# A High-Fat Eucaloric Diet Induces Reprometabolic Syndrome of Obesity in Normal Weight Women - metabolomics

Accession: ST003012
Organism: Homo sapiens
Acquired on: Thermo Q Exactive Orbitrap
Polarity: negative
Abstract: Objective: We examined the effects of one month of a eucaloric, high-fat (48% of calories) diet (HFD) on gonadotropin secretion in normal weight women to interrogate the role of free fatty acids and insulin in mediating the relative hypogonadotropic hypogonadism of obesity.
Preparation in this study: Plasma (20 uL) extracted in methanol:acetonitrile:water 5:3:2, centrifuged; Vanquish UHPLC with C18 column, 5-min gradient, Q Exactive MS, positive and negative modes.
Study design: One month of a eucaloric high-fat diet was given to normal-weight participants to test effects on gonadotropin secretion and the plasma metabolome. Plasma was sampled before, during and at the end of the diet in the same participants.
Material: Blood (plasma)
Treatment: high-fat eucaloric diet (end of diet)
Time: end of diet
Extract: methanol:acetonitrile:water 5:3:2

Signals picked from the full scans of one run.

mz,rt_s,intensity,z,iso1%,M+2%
176.065,176,6.3e4,-,-,-
593.374,176,3.0e5,1,41,-
389.289,176,1.6e5,-,-,-
551.363,176,1.1e5,-,-,-
329.289,176,2.6e5,-,-,-
341.307,176,1.3e5,-,-,-
612.386,176,1.3e5,-,-,-
116.934,176,1.1e5,-,-,-
795.575,176,9.8e4,-,-,-
256.095,176,8.7e4,-,-,-
126.066,176,6.8e4,-,-,-
281.127,176,6.3e4,-,-,-
94.979,177,9.8e4,-,-,-
116.961,177,8.9e4,-,-,-
473.385,177,1.9e5,-,-,-
701.541,177,7.3e4,-,-,-
617.483,177,6.8e4,-,-,-
392.309,178,2.6e5,-,-,-
768.547,178,2.3e5,-,-,-
834.530,178,2.1e5,-,-,-
790.540,178,2.0e5,-,-,-
778.570,178,1.7e5,1,68,-
613.559,178,1.7e5,-,-,-
269.249,178,1.2e5,-,-,-
324.224,178,9.1e4,-,-,-
117.932,178,8.9e4,-,-,-
277.184,178,8.3e4,-,-,-
253.121,178,3.2e5,-,-,-
122.071,178,3.0e5,-,-,-
195.067,178,2.6e5,-,-,-
222.078,178,2.4e5,-,-,-
123.066,178,2.0e5,-,-,-
229.121,178,1.8e5,-,-,-
185.046,178,1.8e5,-,-,-
172.051,178,1.7e5,-,-,-
219.089,178,1.6e5,-,-,-
199.062,178,1.6e5,-,-,-
208.063,178,1.5e5,-,-,-
236.094,178,1.5e5,-,-,-
174.086,178,1.5e5,-,-,-
215.093,178,1.4e5,-,-,-
717.528,178,1.2e5,-,-,-
299.259,178,1.2e5,-,-,-
135.038,178,1.1e5,-,-,-
303.111,178,1.0e5,-,-,-
273.111,178,9.5e4,-,-,-
239.069,179,1.1e5,-,-,-
885.551,179,5.4e5,-,-,-
355.159,179,5.3e5,-,-,-
337.237,179,5.2e5,-,-,-
729.626,179,5.0e5,-,-,-
150.030,179,4.7e5,-,-,-
124.014,179,3.8e5,-,-,-
730.629,179,3.8e5,-,-,-
417.341,179,3.1e5,1,43,-
716.525,179,3.0e5,-,-,-
807.603,179,2.9e5,1,61,-
152.045,179,2.6e5,-,-,-
447.348,179,2.4e5,-,-,-
509.362,179,2.2e5,-,-,-
65.171,179,2.2e5,-,-,-
128.034,179,2.2e5,-,-,-
367.297,179,2.1e5,-,-,-
861.550,179,1.9e5,-,-,-
123.030,179,1.8e5,-,-,-
65.059,179,1.7e5,-,-,-
495.318,179,1.7e5,-,-,-
663.507,179,1.6e5,-,-,-
291.210,179,1.5e5,-,-,-
395.151,179,1.4e5,-,-,-
214.085,179,1.2e5,-,-,-
362.287,179,1.2e5,-,-,-
298.157,179,1.1e5,-,-,-
127.014,179,9.6e4,-,-,-
135.030,179,5.0e5,-,-,-
223.073,179,5.0e5,-,-,-
191.057,179,4.1e5,-,-,-
204.089,179,3.7e5,-,-,-
265.148,179,3.6e5,-,-,-
123.019,179,3.1e5,-,-,-
67.029,179,3.0e5,-,-,-
119.024,179,2.9e5,-,-,-
230.105,179,2.9e5,-,-,-
84.008,179,2.9e5,-,-,-
200.057,179,2.6e5,-,-,-
197.083,179,2.5e5,-,-,-
353.281,179,2.4e5,-,-,-
151.061,179,2.4e5,-,-,-
374.282,179,2.4e5,-,-,-
242.116,179,2.3e5,-,-,-
218.105,179,2.3e5,-,-,-
320.271,179,2.2e5,-,-,-
573.453,179,2.2e5,-,-,-
339.266,179,2.1e5,-,-,-
249.089,179,2.1e5,-,-,-
158.035,179,2.0e5,-,-,-
189.089,179,2.0e5,-,-,-
176.082,179,2.0e5,-,-,-
217.084,179,1.9e5,-,-,-
151.050,179,1.8e5,-,-,-
